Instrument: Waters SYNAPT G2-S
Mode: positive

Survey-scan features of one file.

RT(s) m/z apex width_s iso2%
691 206.9406 2.6e4 17 -
691 144.9280 1.7e4 26 -
691 832.8984 1.6e4 17 -
691 228.9227 1.6e4 12 -
691 774.8559 1.4e4 17 -
695 234.9980 1.3e4 35 -
700 280.0921 3.2e4 34 -
700 221.0187 1.6e4 34 -
700 137.0464 1.0e4 14 -
704 364.1211 8.5e5 26 2
704 380.0952 3.0e5 18 8
704 244.0794 7.5e4 18 -
704 472.0000 6.5e4 12 -
704 143.0320 1.4e4 25 -
709 450.0181 7.1e4 12 -
709 189.1601 2.2e4 18 -
713 668.1567 5.2e4 13 -
713 164.9305 4.9e4 18 -
713 259.1289 4.1e4 13 -
713 213.1235 3.6e4 13 -
713 277.1391 3.3e4 13 -
713 484.2756 2.6e4 35 -
713 130.0867 2.3e4 18 -
718 324.1290 4.6e5 13 -
718 306.1184 3.5e5 13 -
718 342.1395 3.2e5 13 -
718 283.0190 2.0e5 13 -
718 162.0765 9.4e4 13 -
718 265.0083 6.5e4 13 -
718 144.0661 5.6e4 13 -
718 180.0870 4.6e4 21 -
718 222.0975 4.2e4 13 -
718 305.0006 4.2e4 16 -
718 204.0867 3.4e4 13 -
718 126.0556 1.8e4 13 -
718 184.0737 1.8e4 13 -
718 424.9586 1.7e4 18 -
718 320.9746 1.1e4 18 -
718 127.0394 9.3e3 13 -
722 346.0411 6.1e4 18 -
722 349.0708 4.6e4 18 -
722 130.0505 1.8e4 18 -
722 258.1100 1.8e4 35 -
722 425.1958 1.2e4 21 -
722 273.1081 9.3e3 18 -
725 449.0767 1.0e5 12 -
725 465.0505 2.4e4 12 -
725 425.2384 2.2e4 16 -
725 428.0983 1.6e4 12 -
725 234.9979 1.3e4 16 -
730 317.1928 1.0e4 21 -
734 422.2239 7.0e4 14 -
734 299.0137 3.9e4 12 -
734 568.1848 2.2e4 23 -
734 171.1496 1.1e4 51 -
739 428.0360 2.2e5 23 -
739 283.0187 1.4e5 18 -
739 508.0021 1.1e5 18 -
739 239.1503 9.1e4 18 -
739 450.0177 4.2e4 23 -
739 136.0622 4.1e4 25 -
739 180.0771 2.7e4 26 -
739 298.9929 1.0e4 25 -
743 304.1615 1.1e5 18 -
743 584.1569 1.0e4 21 -
748 348.0701 5.6e4 16 -
748 427.0948 4.4e4 16 -
748 525.1421 2.5e4 18 -
748 272.1715 1.3e4 48 -
748 789.3884 1.1e4 21 -
748 758.2169 1.1e4 52 -
752 775.2108 4.3e5 21 -
752 797.1925 1.1e5 21 -
752 550.1263 3.0e4 13 -
752 657.1216 1.9e4 16 -
752 847.8987 1.5e4 13 -
752 379.1034 1.5e4 13 -
752 346.0884 1.3e4 13 -
752 370.0984 1.1e4 13 -
755 613.1588 7.7e6 13 17
755 484.1164 1.8e6 13 10
755 635.1402 8.3e5 13 11
755 355.0739 7.2e5 13 -
755 651.1140 3.3e5 13 17
755 538.1263 2.6e5 13 -
755 595.1477 2.3e5 13 -
755 130.0505 1.7e5 13 -
755 409.0842 1.4e5 13 -
755 307.0829 1.4e5 16 -
755 231.0437 1.0e5 13 -
755 308.0892 7.4e4 13 -
755 298.5697 5.1e4 13 -
755 275.5669 4.3e4 13 -
755 257.0768 3.4e4 13 -
755 177.0332 2.3e4 13 -
755 179.0489 2.1e4 13 -
755 506.0980 2.1e4 13 -
755 421.0839 1.7e4 13 -
755 209.0051 1.4e4 13 -
760 527.1579 3.2e6 14 4
760 526.1733 1.6e5 18 -
760 486.1811 6.7e4 18 -
760 542.1471 5.8e4 18 -
760 504.1914 4.7e4 18 -
760 180.0881 3.5e4 18 -
760 232.1406 1.4e4 18 -
760 162.0765 1.3e4 18 -
760 324.1287 1.2e4 18 -
760 145.0500 1.0e4 18 -
764 543.1317 1.2e6 14 9
764 246.1814 1.0e4 25 -
769 508.0019 1.2e4 35 -
773 466.2132 2.3e4 14 -
782 787.2346 2.1e4 12 -
782 771.2617 2.1e4 12 -
782 431.2347 1.2e4 18 -
791 184.0737 1.5e6 18 -
791 125.0003 9.2e4 18 -
791 104.1075 5.3e4 18 -
799 295.1497 1.2e4 23 -
803 542.1469 5.7e4 18 -
803 526.1729 3.8e4 18 -
803 504.1912 1.9e4 14 -
829 746.2082 1.3e4 13 -
829 730.2319 9.5e3 26 -
833 704.1990 1.2e5 18 -
833 666.2428 1.0e5 18 -
833 688.2248 9.5e4 18 -
838 689.2090 9.3e5 16 6
838 705.1829 8.9e5 16 12
838 839.4537 3.2e4 16 -
838 839.5057 2.9e4 16 -
838 799.5731 2.9e4 25 -
838 839.5553 2.7e4 16 -
838 799.5270 2.6e4 21 -
838 839.2521 2.3e4 16 -
838 763.1838 2.2e4 21 -
838 799.3849 2.2e4 30 -
838 839.6040 2.1e4 25 -
838 763.2284 2.0e4 21 -
838 839.2989 2.0e4 25 -
838 799.4293 2.0e4 16 -
838 839.3556 2.0e4 25 -
838 799.6673 1.7e4 25 -
838 839.6527 1.7e4 21 -
838 763.3235 1.6e4 26 -
838 799.4854 1.6e4 21 -
838 763.4133 1.4e4 21 -
838 763.2687 1.4e4 34 -
838 799.4711 1.2e4 30 -
838 799.2864 1.0e4 12 -
838 730.0060 9.5e3 25 -
842 808.7507 1.4e4 17 -
842 808.8991 9.3e3 26 -
845 808.9953 9.2e3 16 -
875 704.1991 4.3e4 16 -
875 666.2432 2.1e4 12 -
875 688.2245 1.8e4 17 -
893 828.2959 2.2e4 21 -
910 814.2372 1.3e4 26 -
910 814.1437 1.0e4 25 -
910 814.0540 9.2e3 30 -
914 605.3081 3.5e4 17 -
914 746.3792 9.7e3 21 -
914 746.4635 9.6e3 30 -
919 239.1139 9.3e3 59 -
923 404.1747 1.2e4 21 -
923 347.1214 1.1e4 17 -
927 832.2389 7.1e4 26 63
927 266.1599 1.5e4 24 -
935 203.1507 1.4e5 29 -
948 841.6664 1.0e4 24 -
948 815.6506 9.9e3 25 -
952 829.6659 1.2e4 24 -
956 843.6804 1.7e4 25 -
956 355.0697 1.6e4 119 -
956 817.6646 1.6e4 25 17
956 281.0510 1.2e4 140 -
960 831.6806 1.3e4 29 22
964 845.6963 1.7e4 29 19
1014 684.2018 5.2e4 236 -
1014 759.2209 4.1e4 235 -
1021 686.2006 2.5e4 243 20
1026 760.2190 3.5e4 240 -
1043 758.2202 5.9e4 240 -
1043 761.2188 1.6e4 240 -
1059 685.2024 3.3e4 236 -
1104 612.1818 1.0e4 309 -
